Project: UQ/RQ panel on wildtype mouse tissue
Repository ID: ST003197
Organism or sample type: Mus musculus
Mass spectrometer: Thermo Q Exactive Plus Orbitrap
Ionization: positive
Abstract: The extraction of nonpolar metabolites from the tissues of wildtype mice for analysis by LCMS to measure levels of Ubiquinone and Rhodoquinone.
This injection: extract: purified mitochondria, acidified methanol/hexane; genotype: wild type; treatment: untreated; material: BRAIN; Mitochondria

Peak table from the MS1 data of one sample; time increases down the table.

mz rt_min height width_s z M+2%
837.424 10.05 4.0e4 1 - -
964.503 10.05 3.7e4 1 - -
941.483 10.06 1.0e5 17 - -
916.467 10.06 3.9e4 1 - -
629.545 10.06 1.6e5 62 - -
911.565 10.06 1.0e5 2 - -
824.570 10.06 9.3e4 1 - -
878.577 10.06 7.4e4 6 - -
819.535 10.06 7.0e4 1 - -
924.503 10.06 5.0e4 2 - -
925.516 10.06 1.1e5 4 1 -
928.586 10.06 5.6e4 40 - -
844.536 10.06 1.1e5 2 1 -
848.568 10.06 1.0e5 2 1 -
919.534 10.06 4.6e4 0 - -
782.272 10.06 4.4e4 2 - -
947.499 10.06 3.8e4 2 - -
868.460 10.06 3.8e4 2 - -
846.541 10.07 1.3e5 3 1 -
896.474 10.07 1.0e5 3 - -
898.490 10.07 6.9e4 3 1 -
734.298 10.07 4.3e4 2 - -
893.453 10.07 7.1e4 1 - -
923.501 10.07 6.8e4 4 - -
802.453 10.07 1.2e5 7 - -
897.481 10.07 1.0e5 5 - -
863.530 10.07 5.2e4 2 - -
857.577 10.07 4.0e4 1 - -
761.214 10.07 3.9e4 8 - -
845.518 10.07 5.1e4 1 - -
867.465 10.07 4.1e4 6 - -
813.700 10.08 1.2e5 3 - -
918.527 10.08 4.0e4 0 - -
892.466 10.08 9.1e4 5 - -
721.567 10.08 6.8e4 9 - -
794.568 10.08 9.6e4 4 - -
636.348 10.08 9.1e4 8 1 -
803.455 10.08 7.0e4 2 - -
894.468 10.08 6.0e4 6 - -
931.495 10.09 4.2e4 3 - -
803.433 10.09 6.6e4 1 - -
848.454 10.09 5.6e4 1 - -
840.440 10.09 3.7e4 3 - -
932.494 10.09 3.7e4 1 - -
861.526 10.10 9.6e4 3 - -
846.515 10.10 4.3e4 2 - -
850.469 10.10 7.3e4 1 - -
893.465 10.10 6.5e4 4 - -
848.462 10.10 5.8e4 2 - -
870.465 10.11 4.1e4 2 - -
884.747 10.11 5.4e4 2 - -
865.444 10.11 3.9e4 2 - -
851.502 10.11 4.4e4 1 - -
866.449 10.11 7.2e4 2 - -
634.527 10.11 5.0e4 15 - -
760.875 10.11 8.8e4 3 - -
817.554 10.11 5.9e4 19 - -
734.842 10.11 5.5e4 6 - -
630.547 10.11 5.2e4 19 - -
824.459 10.11 3.8e4 1 - -
901.537 10.12 5.0e4 1 - -
943.477 10.12 4.4e4 6 - -
691.511 10.12 5.4e4 18 - -
911.557 10.12 5.8e4 4 - -
822.609 10.13 6.6e4 6 - -
761.876 10.13 4.8e4 5 - -
944.486 10.13 3.9e4 2 - -
906.618 10.13 1.3e5 50 - -
822.592 10.13 5.2e4 4 - -
815.557 10.13 4.7e4 5 - -
940.470 10.13 5.1e4 17 - -
857.516 10.13 3.8e4 1 - -
850.472 10.14 7.0e4 1 - -
799.542 10.14 6.7e4 2 - -
952.773 10.14 3.9e4 9 - -
818.560 10.14 8.6e4 1 - -
878.564 10.14 6.4e4 2 - -
884.539 10.14 1.5e5 54 - -
851.491 10.14 4.1e4 3 - -
760.293 10.14 7.7e4 50 - -
824.462 10.14 4.4e4 2 - -
866.461 10.15 4.6e4 1 - -
745.574 10.15 4.2e4 6 - -
734.780 10.15 4.1e4 6 - -
818.577 10.15 6.8e4 2 - -
913.453 10.15 4.9e4 4 - -
813.701 10.15 1.5e5 3 - -
803.450 10.15 5.1e4 11 - -
870.467 10.15 4.8e4 3 - -
846.517 10.15 4.4e4 1 - -
852.492 10.15 5.0e4 1 - -
872.470 10.15 4.2e4 4 - -
773.600 10.15 1.0e5 6 - -
892.471 10.15 8.8e4 1 1 -
861.533 10.15 7.8e4 3 - -
878.578 10.16 6.6e4 1 - -
631.560 10.16 4.2e4 12 - -
824.445 10.16 4.9e4 2 - -
894.469 10.16 5.6e4 17 - -
813.677 10.17 1.7e5 2 - -
914.466 10.17 4.8e4 9 - -
758.222 10.17 6.5e4 15 - -
798.559 10.18 1.3e5 1 1 -
893.467 10.18 6.6e4 2 - -
844.538 10.18 4.3e4 2 - -
901.554 10.18 4.2e4 3 - -
744.564 10.18 9.2e4 13 - -
848.468 10.18 4.5e4 2 - -
761.302 10.18 4.1e4 2 - -
861.524 10.18 8.2e4 6 - -
818.576 10.18 6.7e4 0 - -
798.549 10.19 1.3e5 1 - -
655.564 10.19 7.4e4 18 - -
850.468 10.19 7.6e4 2 - -
897.484 10.19 4.6e4 21 - -
813.702 10.19 1.6e5 3 - -
734.842 10.19 6.0e4 27 - -
942.479 10.19 5.6e4 23 - -
799.551 10.19 5.4e4 7 - -
803.571 10.19 5.1e4 5 - -
843.574 10.19 5.0e4 7 - -
761.213 10.19 4.5e4 52 - -
789.526 10.20 1.5e5 7 - -
818.569 10.20 7.8e4 5 - -
818.574 10.20 5.9e4 1 - -
824.460 10.21 4.1e4 3 - -
943.492 10.21 4.0e4 1 - -
831.585 10.21 7.3e4 9 - -
734.779 10.21 4.7e4 26 - -
822.596 10.21 6.5e4 4 - -
843.567 10.21 4.4e4 2 - -
828.543 10.21 9.9e4 2 - -
913.453 10.21 4.7e4 1 - -
798.572 10.21 1.2e5 1 - -
800.535 10.21 5.5e4 7 - -
761.876 10.21 4.3e4 3 - -
893.455 10.22 6.5e4 1 - -
819.573 10.22 4.0e4 1 - -
815.559 10.22 4.0e4 2 - -
886.561 10.22 1.5e5 46 - -
908.520 10.22 6.3e4 7 - -
872.470 10.22 4.5e4 3 - -
795.570 10.22 4.5e4 10 - -
893.467 10.22 5.3e4 2 - -
734.297 10.22 4.8e4 14 - -
822.609 10.23 6.2e4 1 - -
727.538 10.23 5.3e4 5 - -
848.467 10.23 4.8e4 6 - -
889.585 10.23 8.8e4 42 - -
854.565 10.23 4.5e4 6 - -
856.506 10.23 6.7e4 7 - -
896.475 10.23 4.1e4 2 - -
911.556 10.24 7.2e4 5 - -
932.497 10.24 4.2e4 1 - -
857.512 10.24 4.1e4 5 - -
866.464 10.24 4.7e4 6 - -
798.570 10.25 1.2e5 2 - -
773.580 10.25 8.3e4 4 - -
843.569 10.25 4.9e4 9 - -
721.567 10.25 8.2e4 11 - -
708.537 10.25 5.0e4 14 - -
931.496 10.26 3.8e4 2 - -
892.461 10.26 8.4e4 6 1 -
822.597 10.26 5.9e4 2 - -
782.272 10.26 3.9e4 1 - -
928.765 10.26 3.7e4 32 - -
761.302 10.26 4.5e4 12 - -
814.545 10.26 9.0e4 1 - -
901.545 10.26 4.8e4 6 - -
907.508 10.27 8.9e4 5 - -
745.572 10.27 4.5e4 7 - -
773.600 10.27 1.0e5 2 - -
828.545 10.27 9.2e4 2 - -
822.609 10.28 6.2e4 2 - -
891.459 10.28 9.3e4 47 - -
761.876 10.28 3.9e4 0 - -
653.539 10.28 1.0e5 1 - -
911.549 10.28 4.5e4 1 - -
844.545 10.28 4.0e4 2 - -
815.559 10.29 4.5e4 3 - -
852.504 10.29 4.1e4 3 - -
828.544 10.30 8.1e4 1 - -
857.515 10.30 3.9e4 1 - -
898.728 10.30 3.8e4 16 - -
861.521 10.30 6.5e4 7 - -
892.461 10.30 6.9e4 5 - -
721.570 10.30 6.6e4 1 - -
908.529 10.30 5.9e4 2 - -
818.577 10.30 6.5e4 1 - -
884.744 10.30 3.7e4 19 - -
896.477 10.31 4.0e4 6 - -
789.529 10.31 1.2e5 1 - -
828.566 10.31 1.0e5 1 - -
850.494 10.31 5.2e4 1 1 -
890.463 10.31 1.3e5 4 - -
798.562 10.31 1.3e5 1 - -
773.579 10.31 9.4e4 5 - -
813.701 10.31 1.6e5 2 - -
943.478 10.31 3.9e4 12 - -
799.552 10.32 4.6e4 2 - -
